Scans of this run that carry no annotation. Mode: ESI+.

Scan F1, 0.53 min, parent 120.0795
101.0233[5%]
103.0045[4%]
103.0513[15%]
120.0791[100%]

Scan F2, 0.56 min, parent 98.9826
80.9791[7%]
87.0038[19%]
88.0215[6%]
89.0389[7%]
96.0131[20%]
97.0051[2%]
97.0245[8%]
98.9833[100%]

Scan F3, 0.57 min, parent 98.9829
87.0023[18%]
88.0209[9%]
96.0060[10%]
97.0242[13%]
98.9830[100%]

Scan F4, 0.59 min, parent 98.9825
80.9686[6%]
87.0039[18%]
96.0094[13%]
98.9819[100%]

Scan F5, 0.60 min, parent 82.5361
79.0178[22%]
80.0337[100%]
80.5355[27%]
82.5342[6%]

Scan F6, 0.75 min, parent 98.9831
80.9703[11%]
87.0040[43%]
88.0058[10%]
98.9828[100%]

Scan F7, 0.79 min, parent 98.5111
80.9672[81%]
81.0364[74%]
87.0037[100%]
96.0044[95%]

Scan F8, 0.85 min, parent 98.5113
75.0195[21%]
87.0031[94%]
94.0266[66%]
96.0101[100%]

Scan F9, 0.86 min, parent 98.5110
80.0322[100%]
80.9722[50%]
87.0035[81%]

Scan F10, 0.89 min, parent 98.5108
95.0132[100%]

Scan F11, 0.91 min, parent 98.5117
79.0169[35%]
87.0010[94%]
96.0077[100%]

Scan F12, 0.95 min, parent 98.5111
80.9760[63%]
96.0092[100%]

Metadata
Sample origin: Homo sapiens
Instrument: maXis
This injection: clinical group: healthy; method: reverse phase C18, ESI positive, maXis II; extract: methanol-water (1:1); material: feces
Data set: twin study
Tags: fecal, NAFLD, twins
Accession: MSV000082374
